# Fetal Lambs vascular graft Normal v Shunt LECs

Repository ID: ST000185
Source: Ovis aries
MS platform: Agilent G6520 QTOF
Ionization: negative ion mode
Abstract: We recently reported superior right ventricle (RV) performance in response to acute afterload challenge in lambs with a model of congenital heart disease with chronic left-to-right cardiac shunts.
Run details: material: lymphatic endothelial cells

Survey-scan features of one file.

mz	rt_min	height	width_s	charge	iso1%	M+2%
506.831	12.91	1.6e4	15	-	-	-
440.859	12.91	1.2e4	14	1	6	-
665.778	12.91	6.2e3	12	-	-	-
579.809	12.91	5.2e3	12	-	-	-
400.867	12.92	4.3e4	13	1	6	-
294.903	12.92	3.0e4	14	-	-	-
824.724	12.92	2.5e4	12	-	-	-
546.823	12.92	6.7e3	16	-	-	-
246.981	13.11	1.9e4	37	-	-	-
966.001	13.12	7.4e4	156	1	26	-
127.001	13.12	8.0e3	30	-	-	-
328.983	13.16	1.1e4	32	-	-	-
352.944	13.17	8.3e3	33	-	-	-
145.098	13.21	4.2e4	24	-	-	-
955.971	13.21	1.1e4	499	-	-	-
167.080	13.22	6.4e3	24	-	-	-
270.942	13.26	1.3e4	45	-	-	-
176.983	13.26	6.4e3	61	-	-	-
864.717	13.26	5.3e3	47	1	16	-
970.680	13.36	7.4e3	45	-	-	-
718.760	13.37	1.5e4	47	-	-	-
546.823	13.37	8.8e3	59	-	-	-
824.724	13.41	3.1e4	50	-	-	-
367.881	13.41	9.2e3	55	-	-	-
310.934	13.41	7.6e3	41	-	-	-
632.792	13.42	6.4e3	45	-	-	-
612.795	13.44	2.9e4	54	-	-	-
347.885	13.44	1.4e4	55	-	-	-
579.810	13.44	6.9e3	47	-	-	-
685.774	13.44	6.2e3	42	-	-	-
1036.652	13.46	9.2e3	44	-	-	-
376.906	13.46	7.0e3	42	1	9	-
665.778	13.47	7.8e3	44	-	-	-
930.688	13.49	2.1e4	48	1	14	-
559.813	13.49	6.8e3	47	-	-	-
506.831	13.52	2.3e4	62	-	-	-
738.757	13.52	5.2e3	40	-	-	-
400.867	13.61	6.6e4	68	-	-	-
440.859	13.66	2.1e4	69	-	-	-
294.903	13.69	5.5e4	83	-	-	-
188.939	13.77	8.2e4	90	-	-	-
334.895	13.77	3.3e4	78	-	-	-
228.931	13.81	2.4e4	88	-	-	-
122.967	14.21	1.9e4	108	-	-	-
248.975	14.21	5.7e3	13	-	-	-
255.233	14.34	5.7e3	728	-	-	-
267.957	14.64	6.7e3	13	-	-	-
140.011	14.66	2.2e4	12	-	-	-
161.993	14.66	1.0e4	14	-	-	-
373.921	14.66	5.1e3	14	-	-	-
78.959	14.67	6.3e3	12	-	-	-
328.057	14.89	1.3e4	17	1	15	8
306.076	14.91	3.5e4	15	1	14	8
350.040	14.91	5.7e3	16	1	18	8
416.839	15.02	7.4e3	81	1	8	13
310.877	15.07	1.2e4	66	-	-	-
350.869	15.07	6.2e3	64	-	-	-
248.972	15.07	5.3e3	87	-	-	-
526.164	15.21	5.2e3	11	1	34	14
353.048	15.29	6.8e4	17	1	22	7
375.030	15.29	9.6e3	17	1	23	9
244.905	15.29	6.5e3	67	-	-	-
204.913	15.31	2.7e4	72	-	-	-
366.843	15.34	5.1e3	57	-	-	-
391.004	15.36	8.7e3	18	-	-	-
432.815	15.36	5.5e3	59	1	10	-
307.112	15.44	3.4e4	10	1	19	8
229.135	15.44	9.0e3	11	-	-	-
373.083	15.44	6.4e3	11	1	22	-
326.851	15.61	8.8e3	54	-	-	-
138.941	15.64	8.8e3	72	-	-	-
613.138	15.66	8.8e3	12	1	25	7
139.000	15.67	7.8e3	9	-	-	-
117.019	15.69	1.4e4	9	1	6	-
220.887	15.69	1.2e4	58	-	-	-
133.014	15.71	1.5e4	9	1	6	-
300.048	15.72	7.0e3	10	1	15	-
175.043	15.82	6.1e3	179	1	14	-
687.993	15.86	1.6e4	12	1	25	14
672.017	15.86	1.0e4	12	-	-	-
703.968	15.86	8.8e3	13	1	25	-
709.979	15.86	5.4e3	12	-	-	-
628.055	15.87	9.2e4	11	1	21	5
666.010	15.87	3.0e4	11	1	22	13
650.036	15.87	2.5e4	12	1	21	8
563.067	15.87	1.7e4	12	1	19	-
302.533	15.87	1.3e4	13	2	25	-
647.034	15.87	8.4e3	10	1	24	-
636.043	15.87	8.3e3	11	2	43	-
494.046	15.87	7.6e3	12	1	15	-
681.984	15.87	7.5e3	12	1	23	20
658.025	15.87	5.2e3	9	2	40	-
606.074	15.89	2.1e5	11	1	20	5
644.029	15.89	4.7e4	12	1	22	13
282.038	15.89	1.5e4	14	1	13	-
763.976	15.96	6.9e3	6	1	25	22
748.001	15.96	6.2e3	6	-	-	-
565.046	15.99	1.4e4	23	1	20	7
224.906	16.01	5.3e3	24	-	-	-
259.022	16.04	1.9e4	15	-	-	-
260.874	16.06	7.5e3	30	-	-	-
240.880	16.09	8.7e3	35	-	-	-
276.848	16.12	1.2e4	33	-	-	-
216.986	16.21	6.2e3	10	-	-	-
118.942	16.22	3.6e4	34	-	-	-
265.042	16.26	2.0e4	17	-	-	-
363.009	16.29	7.5e3	13	-	-	-
216.910	16.32	2.8e4	27	-	-	-
96.963	16.34	6.2e3	23	-	-	-
134.916	16.39	3.6e4	31	-	-	-
232.884	16.41	1.5e4	21	-	-	-
292.822	16.41	1.0e4	29	-	-	-
252.907	16.41	5.7e3	13	-	-	-
174.926	16.42	7.1e3	12	-	-	-
390.790	16.44	5.1e3	24	-	-	-
256.859	16.46	6.2e3	34	-	-	-
444.023	16.51	1.7e4	7	1	16	8
481.979	16.51	8.5e3	8	1	15	21
323.028	16.52	2.3e4	8	1	14	3
466.007	16.52	9.4e3	8	-	-	-
346.055	16.54	1.4e5	8	1	14	2
368.036	16.54	1.5e4	8	1	17	-
384.011	16.54	1.4e4	8	1	16	11
134.047	16.54	1.3e4	8	1	10	-
121.029	16.56	1.7e5	8	1	8	1
165.019	16.56	1.1e5	8	1	9	1
77.040	16.56	1.1e4	8	1	7	-
220.896	16.71	8.1e3	18	-	-	-
78.959	16.94	9.3e3	85	-	-	-
336.886	17.04	1.0e4	71	-	-	-
472.818	17.16	9.5e3	70	-	-	-
434.861	17.17	6.4e3	64	-	-	-
216.928	17.27	4.0e4	70	-	-	-
608.750	17.27	7.2e3	63	-	-	-
174.946	17.29	1.7e4	74	-	-	-
488.791	17.31	1.1e4	63	-	-	-
570.793	17.31	7.9e3	62	-	-	-
198.917	17.32	1.8e4	71	-	-	-
352.860	17.47	1.7e4	64	-	-	-
624.724	17.47	5.9e3	59	-	-	-
234.904	17.47	5.8e3	70	-	-	-
314.903	17.52	1.9e4	58	-	-	-
214.892	17.54	8.5e3	59	-	-	-
254.909	17.56	6.4e3	40	-	-	-
236.898	17.59	1.1e4	27	1	8	-
334.864	17.59	6.8e3	50	-	-	-
586.768	17.61	1.1e4	54	-	-	-
368.834	17.62	1.0e4	55	-	-	-
194.946	17.66	3.6e4	50	-	-	-
466.810	17.66	1.2e4	47	-	-	-
548.812	17.66	9.0e3	51	-	-	-
428.853	17.67	6.8e3	41	-	-	-
176.936	17.69	2.6e4	49	-	-	-
330.878	17.69	2.5e4	46	-	-	-
232.902	17.71	3.9e4	58	-	-	-
96.970	17.71	1.4e4	63	-	-	-
564.786	17.71	8.9e3	43	-	-	-
450.836	17.72	1.5e4	57	-	-	-
602.742	17.72	5.2e3	45	-	-	-
684.743	17.76	7.1e3	48	-	-	-
611.143	17.89	1.2e4	8	1	26	14
121.029	17.91	4.5e4	10	1	8	1
165.019	17.91	2.9e4	10	1	9	-
362.049	17.92	2.0e4	7	1	15	-
116.025	18.06	7.5e3	10	-	-	-
191.019	18.07	1.1e5	10	1	7	-
197.039	18.07	4.2e4	10	-	-	-
111.009	18.07	8.8e3	10	1	12	-
235.000	18.11	5.4e3	9	1	14	-
579.025	18.44	1.2e4	10	1	18	-
220.888	18.54	8.7e3	101	-	-	-
138.941	18.56	6.1e3	206	-	-	-
204.913	18.71	1.2e4	186	1	4	13
402.993	18.89	9.7e3	12	1	13	-
426.021	19.01	3.5e4	11	1	14	3
441.039	19.01	1.1e4	12	-	-	-
448.003	19.01	8.2e3	13	1	18	-
463.976	19.01	5.2e3	13	1	16	13
188.939	19.54	7.2e3	304	-	-	-
240.051	19.74	9.0e3	10	1	16	-
364.024	19.74	5.5e3	12	-	-	-
320.061	19.76	5.1e4	10	1	13	3
302.051	19.76	3.2e4	10	1	15	3
342.043	19.76	2.2e4	10	1	14	4
358.017	19.76	1.2e4	10	1	15	13
380.000	19.76	6.7e3	11	-	-	-
527.966	20.49	7.2e3	14	1	17	8
505.986	20.54	1.7e4	15	-	-	-
232.924	24.99	8.3e3	172	-	-	-
880.021	25.00	1.2e4	715	-	-	-
982.995	25.05	1.8e4	729	-	-	-
806.987	25.07	8.6e3	729	-	-	-
172.957	25.09	2.5e4	220	-	-	-
154.947	25.09	2.1e4	223	-	-	-
136.936	25.12	6.3e3	207	-	-	-
175.043	25.15	7.3e3	420	-	-	-
980.017	25.20	8.4e5	603	1	21	4
805.984	25.20	5.7e4	729	-	-	-
119.036	25.20	3.0e4	729	-	-	-
705.990	25.20	1.3e4	729	-	-	-
249.018	25.20	6.2e3	430	-	-	-
207.009	25.20	5.7e3	443	-	-	-
121.038	25.29	8.8e3	5	1	10	-
165.019	26.09	6.6e3	82	-	-	-
121.029	26.24	9.1e3	83	1	11	-
232.924	26.39	9.9e3	93	-	-	-
292.891	26.47	5.6e3	92	-	-	-
172.958	26.70	3.3e4	118	-	-	-
136.936	26.70	8.3e3	122	-	-	-
154.947	26.72	2.8e4	135	-	-	-
265.148	26.99	1.7e4	10	1	13	6
248.974	27.00	2.8e4	21	1	5	-
249.012	30.17	6.6e3	51	-	-	-
249.015	30.49	5.9e3	10	-	-	-
248.973	32.05	1.5e4	40	-	-	-
248.973	32.99	1.6e4	63	-	-	-
248.973	33.32	1.6e4	63	-	-	-
249.015	34.35	6.2e3	10	1	11	-
248.976	34.62	1.5e4	9	-	-	-
249.016	34.77	6.6e3	7	-	-	-
